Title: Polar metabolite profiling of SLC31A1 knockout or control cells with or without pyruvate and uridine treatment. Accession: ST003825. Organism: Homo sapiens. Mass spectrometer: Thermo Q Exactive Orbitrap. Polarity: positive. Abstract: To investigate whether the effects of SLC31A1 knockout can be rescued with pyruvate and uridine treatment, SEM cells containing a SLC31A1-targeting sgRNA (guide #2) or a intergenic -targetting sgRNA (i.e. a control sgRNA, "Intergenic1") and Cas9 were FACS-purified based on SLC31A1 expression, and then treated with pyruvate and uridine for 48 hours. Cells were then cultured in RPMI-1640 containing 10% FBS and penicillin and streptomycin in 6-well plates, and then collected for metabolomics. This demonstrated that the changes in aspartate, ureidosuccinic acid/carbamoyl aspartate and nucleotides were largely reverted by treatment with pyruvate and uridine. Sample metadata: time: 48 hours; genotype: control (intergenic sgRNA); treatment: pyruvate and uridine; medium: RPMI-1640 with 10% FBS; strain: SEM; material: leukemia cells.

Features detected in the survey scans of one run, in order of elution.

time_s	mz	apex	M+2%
183	184.108	7.8e4	-
183	895.847	7.7e4	-
183	500.875	6.6e4	-
183	116.070	5.1e4	-
183	154.044	5.0e4	-
183	141.139	4.8e4	-
185	166.091	2.5e5	-
185	188.092	2.3e5	-
185	303.070	1.9e5	-
185	327.117	1.5e5	-
185	198.076	1.3e5	-
185	912.842	1.2e5	-
185	900.853	1.1e5	-
185	229.154	8.3e4	-
185	240.143	7.9e4	-
185	233.085	6.9e4	-
185	240.086	6.6e4	-
185	154.086	6.1e4	-
185	224.103	5.8e4	-
185	166.109	5.2e4	-
186	239.102	3.1e5	-
186	159.076	2.7e5	-
186	126.055	2.6e5	-
186	140.071	1.4e5	-
186	445.107	1.3e5	-
186	246.170	1.2e5	-
186	205.082	8.9e4	-
186	547.059	8.7e4	-
186	896.843	8.3e4	-
186	200.092	7.9e4	-
186	257.113	7.4e4	-
186	142.123	6.6e4	-
186	292.092	6.0e4	-
186	259.092	5.9e4	-
186	224.055	5.6e4	-
186	90.091	5.3e4	-
186	662.018	5.0e4	-
188	311.073	2.7e5	-
188	905.888	2.5e5	-
188	279.058	2.4e5	-
188	894.846	2.0e5	-
188	548.010	1.6e5	-
188	131.060	1.3e5	-
188	294.108	1.1e5	-
188	168.104	1.0e5	-
188	187.071	1.0e5	-
188	532.014	8.3e4	-
188	599.056	8.2e4	-
188	283.174	6.9e4	-
188	244.081	6.5e4	-
188	88.112	6.3e4	-
188	295.210	6.3e4	-
188	150.068	4.9e4	-
189	162.076	4.0e5	-
189	271.044	3.3e5	-
189	136.087	2.7e5	-
189	208.108	1.8e5	-
189	523.955	1.8e5	-
189	199.108	1.5e5	-
189	185.080	1.4e5	-
189	287.123	1.2e5	-
189	255.097	1.1e5	-
189	212.103	1.0e5	-
189	484.900	9.4e4	-
189	147.076	8.9e4	-
189	166.107	8.8e4	-
189	483.907	8.6e4	-
189	164.082	8.3e4	-
189	311.087	8.1e4	-
189	284.123	6.9e4	-
189	327.007	6.7e4	-
189	175.090	6.5e4	-
189	268.081	6.3e4	-
189	121.039	6.2e4	-
190	373.122	2.8e5	-
190	166.092	1.9e5	-
190	124.039	1.8e5	-
190	329.097	1.8e5	-
190	119.060	1.8e5	-
190	217.070	1.2e5	-
190	263.069	9.5e4	-
190	243.097	8.8e4	-
190	196.108	8.7e4	-
190	278.144	7.5e4	-
190	112.039	7.4e4	-
190	310.110	6.7e4	-
190	185.064	6.6e4	-
190	126.074	6.0e4	-
190	445.050	5.3e4	-
190	132.102	5.0e4	-
190	143.154	4.9e4	-
190	190.093	4.3e4	-
190	187.180	4.0e4	-
192	169.060	2.1e5	-
192	84.044	1.4e5	-
192	382.069	1.2e5	-
192	259.128	1.1e5	-
192	213.098	1.1e5	-
192	138.079	1.0e5	-
192	187.060	8.9e4	-
192	192.081	8.2e4	-
192	107.060	7.9e4	-
192	80.049	7.5e4	-
192	288.119	7.1e4	-
192	343.129	7.0e4	-
192	385.048	6.8e4	-
192	685.014	6.2e4	-
192	97.101	5.2e4	-
192	221.055	4.1e4	-
193	846.896	2.7e5	39
193	193.078	2.0e5	-
193	144.065	1.3e5	-
193	226.118	9.5e4	-
193	242.066	9.2e4	-
193	313.142	6.8e4	-
193	284.040	6.2e4	-
195	168.065	4.0e5	-
195	302.050	3.7e5	-
195	165.066	2.9e5	-
195	202.071	2.7e5	-
195	153.066	1.6e5	-
195	306.081	1.5e5	-
195	288.070	1.2e5	-
195	377.162	9.6e4	-
195	167.089	9.5e4	-
195	135.055	9.3e4	-
195	142.050	8.1e4	-
195	327.033	6.8e4	-
195	79.029	6.1e4	-
195	358.367	6.0e4	-
195	721.501	5.3e4	-
195	308.096	5.3e4	-
195	239.072	4.9e4	-
196	211.088	2.2e5	-
196	245.065	2.0e5	-
196	289.065	1.4e5	-
196	185.078	1.3e5	-
196	315.118	1.3e5	-
196	139.050	1.0e5	-
196	234.133	9.8e4	-
196	185.109	7.4e4	-
196	232.118	7.4e4	-
196	136.021	7.2e4	-
196	187.079	6.7e4	-
196	449.980	6.4e4	-
196	174.102	5.8e4	-
198	177.066	1.7e5	-
198	381.019	7.0e4	-
198	185.116	5.2e4	-
198	185.121	4.6e4	-
198	772.577	4.5e4	-
199	185.099	3.4e5	-
199	323.103	2.2e5	-
199	269.046	1.2e5	-
199	235.007	1.1e5	-
199	210.092	5.0e4	-
199	290.268	4.4e4	-
201	152.070	2.5e5	-
201	270.097	1.4e5	-
201	154.073	1.1e5	-
201	377.144	9.0e4	-
201	412.935	6.7e4	-
201	134.060	6.3e4	-
201	838.620	5.6e4	-
201	446.228	4.6e4	-
202	479.944	2.7e5	-
202	341.096	2.4e5	-
202	257.088	1.5e5	-
202	196.080	8.8e4	-
202	111.493	5.0e4	-
202	116.070	4.8e4	-
202	128.143	4.2e4	-
202	139.039	4.1e4	-
204	131.034	1.9e5	-
204	449.967	1.4e5	-
204	491.982	1.1e5	-
204	207.124	4.4e4	-
204	470.031	3.8e4	-
205	257.065	1.9e5	-
205	150.055	9.4e4	-
205	375.091	5.2e4	-
205	146.117	5.2e4	-
205	334.076	5.0e4	-
205	209.153	4.7e4	-
205	198.185	4.6e4	-
207	270.061	5.7e4	-
207	136.039	4.0e4	-
208	171.076	3.7e5	-
208	280.100	4.0e4	-
208	371.313	3.8e4	-
208	400.253	3.1e4	-
210	95.060	1.3e5	-
210	270.116	4.4e4	-
211	199.027	3.9e4	-
211	153.091	3.0e4	-
212	322.102	4.1e4	-
214	152.082	4.0e4	-
214	226.074	3.8e4	-
214	446.221	3.6e4	-
214	681.476	3.6e4	-
